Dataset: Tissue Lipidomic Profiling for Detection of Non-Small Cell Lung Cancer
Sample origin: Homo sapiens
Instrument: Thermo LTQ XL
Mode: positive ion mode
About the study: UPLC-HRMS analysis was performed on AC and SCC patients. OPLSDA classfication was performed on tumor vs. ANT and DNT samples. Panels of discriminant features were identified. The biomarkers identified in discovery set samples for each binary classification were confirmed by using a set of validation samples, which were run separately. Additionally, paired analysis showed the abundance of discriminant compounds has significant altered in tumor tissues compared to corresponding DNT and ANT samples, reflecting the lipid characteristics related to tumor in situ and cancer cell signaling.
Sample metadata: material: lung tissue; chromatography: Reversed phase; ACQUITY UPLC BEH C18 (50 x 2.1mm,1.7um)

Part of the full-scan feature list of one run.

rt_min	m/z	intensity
0.29	114.0913	1.1e6
0.52	366.1570	4.0e6
0.52	270.9749	3.7e6
0.55	174.0370	4.5e6
0.55	257.1446	4.3e6
0.55	150.0123	4.3e6
0.55	148.0024	3.8e6
0.55	188.0687	3.4e6
0.55	322.1311	2.9e6
0.57	163.1213	4.0e6
0.57	136.0468	3.9e6
0.57	250.1753	3.6e6
0.57	190.0106	3.3e6
0.57	239.0865	3.1e6
0.57	192.0377	2.4e6
0.59	160.0329	3.9e6
0.59	226.0217	3.5e6
0.59	154.0572	2.7e6
0.59	166.9490	2.3e6
0.61	232.8942	4.4e6
0.61	226.1027	4.2e6
0.61	271.9623	4.0e6
0.62	120.0646	4.5e6
0.62	336.2471	3.9e6
0.62	219.0807	3.0e6
0.62	207.9961	2.9e6
0.62	281.1355	2.9e6
0.64	148.1105	4.2e6
0.64	186.2197	3.0e6
0.66	197.0990	4.2e6
0.66	406.3484	4.1e6
0.66	393.2820	4.0e6
0.66	368.2752	2.8e6
0.70	288.2866	4.0e6
0.70	256.2607	3.4e6
0.70	133.1040	3.3e6
0.70	258.1075	3.2e6
0.73	254.2453	4.4e6
0.73	396.3071	4.2e6
0.73	119.0845	3.5e6
